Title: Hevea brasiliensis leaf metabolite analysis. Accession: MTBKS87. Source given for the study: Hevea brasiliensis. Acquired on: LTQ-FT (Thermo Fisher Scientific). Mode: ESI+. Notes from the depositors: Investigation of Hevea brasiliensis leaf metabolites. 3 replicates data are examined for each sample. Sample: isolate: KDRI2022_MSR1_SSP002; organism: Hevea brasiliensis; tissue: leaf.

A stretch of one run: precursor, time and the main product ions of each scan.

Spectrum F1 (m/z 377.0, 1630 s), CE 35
308.0	294
309.0	999

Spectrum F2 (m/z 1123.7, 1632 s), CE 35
863.4	29
994.7	63
1037.6	41
1065.6	999
1066.7	27
1095.6	31
1105.7	230

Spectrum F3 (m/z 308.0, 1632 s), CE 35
175.0	83
180.1	28
202.1	299
208.1	75
209.1	106
216.0	22
222.9	21
238.1	29
244.0	833
245.1	127
265.9	525
280.0	999

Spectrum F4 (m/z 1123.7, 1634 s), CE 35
863.5	25
994.6	74
1037.6	39
1065.6	999
1066.6	42
1095.7	36
1105.7	250

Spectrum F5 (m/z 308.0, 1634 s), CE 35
175.1	96
180.1	33
202.0	307
208.1	73
209.1	89
216.1	25
223.0	23
238.1	31
244.0	919
245.1	130
266.0	555
280.0	999

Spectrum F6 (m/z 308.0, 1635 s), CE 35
175.0	87
180.2	32
202.0	287
208.1	71
209.2	90
216.0	26
223.1	21
238.0	30
244.1	858
245.1	118
266.0	524
280.0	999

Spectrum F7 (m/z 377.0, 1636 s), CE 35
308.0	302
309.0	999

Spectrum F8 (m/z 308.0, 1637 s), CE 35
175.0	81
180.2	35
202.1	275
208.1	77
209.1	88
216.2	20
223.1	22
238.0	34
244.0	870
245.0	130
266.0	530
280.0	999

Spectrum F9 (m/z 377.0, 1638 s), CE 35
308.0	301
309.0	999

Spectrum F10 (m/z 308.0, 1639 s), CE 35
175.0	93
180.1	36
202.0	263
208.1	68
209.2	94
216.1	22
237.9	28
244.0	835
245.1	118
266.0	511
280.0	999

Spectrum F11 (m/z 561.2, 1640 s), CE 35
185.1	715
203.1	72
219.2	186
381.2	973
383.2	999
399.3	32
501.1	21
543.3	31

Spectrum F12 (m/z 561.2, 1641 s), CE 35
185.1	587
203.2	77
218.2	21
219.2	166
381.1	945
383.2	999
501.3	33
543.2	28

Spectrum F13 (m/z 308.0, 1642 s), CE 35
174.9	83
180.2	32
202.0	279
208.1	75
209.1	98
216.1	22
223.0	25
238.1	30
244.0	895
245.1	123
266.0	523
280.0	999

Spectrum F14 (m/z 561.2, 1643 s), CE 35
185.1	667
203.1	74
218.5	34
219.2	128
229.2	24
364.2	21
381.1	970
383.2	999
501.3	27

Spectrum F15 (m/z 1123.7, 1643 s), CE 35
863.5	25
994.6	73
1037.6	40
1065.6	999
1066.6	31
1095.6	36
1105.7	242

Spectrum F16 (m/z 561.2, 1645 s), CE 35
185.2	633
203.1	87
219.1	162
381.1	949
383.2	999
399.2	26
501.2	28

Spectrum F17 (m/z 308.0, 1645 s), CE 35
175.1	88
180.1	24
202.0	296
208.1	72
209.1	92
216.0	23
238.1	29
244.1	860
245.0	129
266.0	544
280.1	999

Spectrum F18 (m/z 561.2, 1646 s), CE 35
185.1	618
201.1	20
203.0	113
218.0	22
219.1	172
381.2	999
383.2	939
399.3	28
543.1	28

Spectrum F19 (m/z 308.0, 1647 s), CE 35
175.1	83
180.1	28
202.1	273
208.1	77
209.2	93
216.1	25
238.0	27
244.1	846
245.1	120
265.9	509
280.0	999

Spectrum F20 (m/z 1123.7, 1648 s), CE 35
863.5	26
994.6	82
1037.7	40
1065.6	999
1066.6	29
1095.7	35
1105.7	243

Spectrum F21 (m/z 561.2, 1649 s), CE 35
185.0	628
203.1	132
219.1	184
381.2	999
383.2	959
473.6	29
531.1	20
543.2	49

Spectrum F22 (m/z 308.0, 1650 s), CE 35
175.0	86
180.1	32
202.0	281
208.1	71
209.1	91
216.1	23
223.0	24
238.1	23
244.1	862
245.1	122
266.0	539
280.0	999

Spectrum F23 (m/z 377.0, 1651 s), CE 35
308.0	292
309.0	999

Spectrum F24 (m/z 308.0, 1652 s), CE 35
175.0	79
180.2	39
202.0	284
208.1	70
209.2	97
216.1	21
223.0	25
238.1	32
244.0	904
245.1	121
265.9	523
280.0	999

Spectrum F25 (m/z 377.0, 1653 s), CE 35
308.0	303
309.0	999

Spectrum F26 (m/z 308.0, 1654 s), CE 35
175.1	87
180.1	32
202.1	296
208.1	73
209.1	97
216.1	22
238.1	26
244.0	873
245.1	117
265.9	539
280.0	999

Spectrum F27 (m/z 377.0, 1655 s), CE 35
308.0	310
309.0	999

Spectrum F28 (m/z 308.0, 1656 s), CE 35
175.0	92
180.1	34
202.0	285
208.1	74
209.2	83
223.0	25
238.1	36
244.0	927
245.1	127
266.0	558
280.0	999

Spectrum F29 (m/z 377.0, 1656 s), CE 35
308.0	293
309.0	999

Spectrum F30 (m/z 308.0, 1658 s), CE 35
175.1	88
180.2	36
202.0	298
208.1	80
209.2	76
216.2	25
237.9	32
244.1	902
245.1	127
266.0	560
280.0	999

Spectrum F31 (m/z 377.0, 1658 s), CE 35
308.0	353
309.0	999

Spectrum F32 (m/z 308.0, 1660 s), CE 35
174.9	102
180.2	30
202.1	298
208.1	79
209.2	86
216.1	24
223.0	21
238.1	28
244.1	931
245.1	118
265.9	536
280.0	999

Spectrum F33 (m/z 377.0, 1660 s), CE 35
308.1	354
309.0	999

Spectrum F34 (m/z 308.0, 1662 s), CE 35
175.0	85
180.1	34
202.0	289
208.1	83
209.1	95
216.1	21
238.0	31
244.1	888
245.1	122
266.0	532
280.0	999

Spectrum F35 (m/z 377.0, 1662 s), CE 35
308.0	319
309.0	999

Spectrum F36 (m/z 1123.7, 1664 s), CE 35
863.5	23
994.6	74
1037.6	35
1065.6	999
1066.7	39
1095.7	34
1105.6	233

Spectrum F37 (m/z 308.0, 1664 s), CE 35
175.1	84
180.2	42
202.1	288
208.1	71
209.2	87
216.2	26
223.0	24
238.0	27
244.1	855
245.1	132
266.0	523
280.0	999

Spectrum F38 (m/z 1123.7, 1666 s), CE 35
863.4	29
994.6	74
1037.6	40
1065.6	999
1066.6	31
1095.7	35
1105.7	243

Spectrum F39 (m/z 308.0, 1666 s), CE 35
175.1	96
180.2	34
202.0	276
208.1	82
209.2	92
223.1	23
238.0	32
244.0	852
245.1	118
265.9	544
280.0	999

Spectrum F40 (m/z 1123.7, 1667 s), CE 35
863.4	24
994.6	79
1037.6	43
1065.6	999
1066.7	32
1095.6	35
1105.7	241

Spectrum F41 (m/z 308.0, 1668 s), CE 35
175.0	84
180.1	39
202.0	278
208.2	78
209.2	88
216.2	21
223.0	22
238.0	27
244.1	896
245.0	127
266.0	519
280.0	999

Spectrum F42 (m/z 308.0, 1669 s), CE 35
175.0	86
180.2	37
202.1	298
208.1	83
209.2	97
216.1	26
238.0	36
244.0	879
245.1	118
266.0	567
280.0	999

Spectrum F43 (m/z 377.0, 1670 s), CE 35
308.0	306
309.0	999

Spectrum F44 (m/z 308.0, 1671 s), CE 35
175.0	89
180.0	43
202.0	290
208.1	78
209.1	91
216.0	24
238.1	30
244.1	899
245.1	125
266.0	523
280.0	999

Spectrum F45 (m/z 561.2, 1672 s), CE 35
185.1	78
201.0	94
202.1	63
203.2	320
351.1	177
363.1	70
364.4	21
365.2	69
367.2	26
377.2	43
381.2	409
382.3	27
399.2	280
492.9	34
513.3	21
514.9	36
525.3	26
531.3	66
538.4	24
543.2	999
544.3	97
546.1	63
553.1	26

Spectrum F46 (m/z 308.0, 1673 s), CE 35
175.1	81
180.1	35
202.0	303
208.1	68
209.2	99
216.1	22
223.1	22
238.1	36
244.1	936
245.1	113
266.0	560
280.0	999

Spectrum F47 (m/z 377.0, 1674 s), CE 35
308.1	387
309.0	999

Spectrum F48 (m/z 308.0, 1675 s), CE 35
175.0	74
180.1	34
202.0	293
208.1	67
209.2	86
223.0	24
238.0	25
244.1	865
245.1	114
266.0	531
280.0	999

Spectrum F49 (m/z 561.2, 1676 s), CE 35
185.1	81
201.1	97
202.3	71
203.1	260
351.1	114
363.1	86
365.1	102
377.2	40
381.2	441
382.2	27
399.2	249
413.3	21
437.1	24
493.0	28
512.1	35
515.2	27
525.1	20
531.3	44
538.9	21
543.2	999
544.2	100
546.1	48

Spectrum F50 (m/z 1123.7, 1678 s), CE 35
863.5	23
994.6	72
1037.6	42
1065.6	999
1066.6	34
1095.7	31
1105.7	250

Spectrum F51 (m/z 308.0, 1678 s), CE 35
175.0	99
180.2	38
202.0	302
208.1	91
209.1	97
238.0	32
244.1	911
245.2	137
266.0	548
280.0	999
